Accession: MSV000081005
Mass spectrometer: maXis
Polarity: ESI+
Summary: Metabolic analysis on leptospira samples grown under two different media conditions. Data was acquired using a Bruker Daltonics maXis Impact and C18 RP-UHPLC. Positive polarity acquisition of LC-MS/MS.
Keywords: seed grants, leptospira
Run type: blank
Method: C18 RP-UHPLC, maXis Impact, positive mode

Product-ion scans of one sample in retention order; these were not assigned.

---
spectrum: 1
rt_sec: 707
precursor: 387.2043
MZ: [283.156, 341.198, 342.200, 385.259, 385.297, 387.204]
rel_int: [0.06, 0.25, 0.10, 0.21, 0.09, 1.00]

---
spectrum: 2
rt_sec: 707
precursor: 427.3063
MZ: [90.977, 158.967, 425.364, 427.308]
rel_int: [0.06, 0.06, 0.05, 1.00]

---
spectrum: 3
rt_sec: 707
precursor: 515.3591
MZ: [90.978, 107.968, 469.306, 513.422, 515.359]
rel_int: [0.04, 0.04, 0.05, 0.08, 1.00]

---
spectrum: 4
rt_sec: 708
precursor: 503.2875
MZ: [399.246, 457.280, 458.288, 500.411, 501.349, 501.386, 501.513, 503.285]
rel_int: [0.05, 0.25, 0.07, 0.06, 0.18, 0.32, 0.05, 1.00]

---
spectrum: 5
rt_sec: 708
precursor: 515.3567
MZ: [90.975, 133.090, 513.341, 513.420, 515.361]
rel_int: [0.04, 0.04, 0.07, 0.08, 1.00]

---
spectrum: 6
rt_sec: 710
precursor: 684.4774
MZ: [81.031, 87.046, 117.092, 133.090, 175.134, 186.126, 200.127, 233.176, 341.203, 429.288, 475.296, 682.483, 684.487]
rel_int: [0.21, 1.00, 0.28, 0.17, 0.22, 0.16, 0.25, 0.16, 0.22, 0.20, 0.17, 0.15, 0.19]

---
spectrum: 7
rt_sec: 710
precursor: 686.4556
MZ: [87.045, 117.092, 157.125, 175.134, 200.122, 203.130, 233.172, 417.254, 423.273, 671.467, 682.991, 683.482, 683.971, 684.457, 686.457]
rel_int: [0.23, 0.05, 0.06, 0.09, 0.07, 0.05, 0.05, 0.05, 0.05, 0.07, 0.06, 0.07, 0.10, 0.09, 1.00]

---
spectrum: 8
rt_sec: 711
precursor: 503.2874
MZ: [399.242, 457.282, 500.392, 501.375, 503.286]
rel_int: [0.06, 0.34, 0.05, 0.24, 1.00]

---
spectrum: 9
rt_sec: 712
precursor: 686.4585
MZ: [81.032, 87.045, 117.093, 133.087, 157.123, 175.136, 177.116, 186.126, 200.129, 203.131, 258.170, 533.341, 597.402, 670.788, 671.106, 683.473, 684.463, 686.456]
rel_int: [0.05, 0.28, 0.06, 0.04, 0.05, 0.06, 0.06, 0.04, 0.08, 0.07, 0.05, 0.05, 0.05, 0.05, 0.05, 0.10, 0.06, 1.00]

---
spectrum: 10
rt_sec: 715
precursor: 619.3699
MZ: [540.007, 573.370, 617.411, 619.371]
rel_int: [0.06, 0.04, 0.18, 1.00]

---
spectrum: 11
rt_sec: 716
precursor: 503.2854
MZ: [123.118, 135.119, 162.999, 399.241, 457.277, 468.426, 500.527, 501.374, 501.522, 503.285]
rel_int: [0.04, 0.05, 0.04, 0.04, 0.20, 0.10, 0.04, 0.22, 0.04, 1.00]

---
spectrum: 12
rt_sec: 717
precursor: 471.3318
MZ: [158.965, 469.325, 469.386, 471.333]
rel_int: [0.03, 0.04, 0.07, 1.00]

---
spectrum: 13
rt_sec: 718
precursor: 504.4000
MZ: [81.068, 95.088, 109.102, 121.102, 123.118, 135.118, 149.134, 163.149, 177.165, 191.184, 409.390, 457.277, 458.288, 468.425, 469.427, 501.373, 502.387, 504.398]
rel_int: [0.33, 0.44, 0.50, 0.47, 0.40, 0.44, 0.40, 0.49, 0.27, 0.27, 0.46, 0.66, 0.27, 1.00, 0.26, 0.32, 0.26, 0.46]

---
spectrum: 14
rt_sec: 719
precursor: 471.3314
MZ: [469.380, 471.331]
rel_int: [0.05, 1.00]

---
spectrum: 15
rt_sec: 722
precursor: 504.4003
MZ: [107.088, 109.104, 119.088, 123.117, 135.116, 137.134, 149.133, 150.140, 158.964, 219.215, 371.165, 399.253, 457.281, 468.417, 501.377, 501.526, 502.384]
rel_int: [0.22, 0.21, 0.21, 0.59, 0.21, 0.27, 0.36, 0.19, 0.25, 0.20, 0.25, 0.21, 1.00, 0.50, 0.25, 0.23, 0.26]

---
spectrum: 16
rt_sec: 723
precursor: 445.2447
MZ: [158.967, 338.347, 399.239, 400.244, 443.270, 443.337, 445.244]
rel_int: [0.10, 0.11, 0.26, 0.09, 0.05, 0.50, 1.00]

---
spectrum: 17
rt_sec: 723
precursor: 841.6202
MZ: [87.043, 101.095, 115.113, 117.091, 173.123, 173.154, 174.157, 185.136, 231.199, 243.175, 289.240, 382.462, 387.274, 621.420, 841.610]
rel_int: [0.24, 0.14, 0.55, 0.28, 0.15, 1.00, 0.20, 0.34, 0.33, 0.12, 0.17, 0.16, 0.11, 0.12, 0.13]

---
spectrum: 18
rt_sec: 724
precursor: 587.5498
MZ: [226.955, 281.250, 585.378, 587.550]
rel_int: [0.04, 0.07, 0.04, 1.00]

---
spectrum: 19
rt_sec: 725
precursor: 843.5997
MZ: [87.045, 115.113, 157.127, 173.156, 185.137, 214.157, 231.193, 233.176, 311.222, 841.230, 843.594]
rel_int: [0.08, 0.07, 0.05, 0.15, 0.03, 0.09, 0.05, 0.03, 0.03, 0.03, 1.00]

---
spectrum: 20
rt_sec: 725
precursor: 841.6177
MZ: [87.044, 115.114, 117.092, 173.154, 174.160, 203.127, 214.157, 216.926, 231.202, 272.198, 294.947]
rel_int: [0.46, 0.45, 0.14, 1.00, 0.13, 0.14, 0.16, 0.15, 0.23, 0.16, 0.15]

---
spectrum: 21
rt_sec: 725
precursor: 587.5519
MZ: [226.955, 585.396, 585.543, 587.551]
rel_int: [0.04, 0.04, 0.03, 1.00]

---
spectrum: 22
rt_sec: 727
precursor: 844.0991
MZ: [87.046, 115.115, 157.125, 173.155, 214.158, 216.931, 844.100]
rel_int: [0.10, 0.06, 0.04, 0.13, 0.04, 0.04, 1.00]

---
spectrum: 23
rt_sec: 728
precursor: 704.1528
MZ: [87.044, 117.092, 139.075, 145.085, 158.964, 175.139, 200.120, 203.131, 216.926, 218.923, 226.954, 261.169, 417.244, 475.294, 690.135, 690.461, 701.390, 701.487]
rel_int: [1.00, 0.43, 0.17, 0.18, 0.22, 0.31, 0.32, 0.35, 0.34, 0.43, 0.62, 0.37, 0.22, 0.17, 0.19, 0.17, 0.26, 0.19]

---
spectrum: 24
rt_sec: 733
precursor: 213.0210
MZ: [62.930, 64.927, 121.967, 148.978, 150.977, 158.974, 160.972, 162.994, 163.997, 164.992, 172.989, 173.096, 174.988]
rel_int: [0.04, 0.02, 0.03, 0.40, 0.14, 0.07, 0.02, 1.00, 0.03, 0.38, 0.16, 0.03, 0.07]

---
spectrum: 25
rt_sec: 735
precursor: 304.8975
MZ: [180.889, 188.880, 189.875, 190.874, 200.870, 208.885, 215.905, 224.900, 225.897, 226.894, 227.896, 228.889, 236.878, 246.864, 254.890, 256.888, 264.879, 282.885]
rel_int: [0.09, 0.08, 0.10, 0.45, 0.14, 0.46, 0.09, 0.15, 0.15, 1.00, 0.11, 0.10, 0.11, 0.08, 0.18, 0.13, 0.07, 0.16]
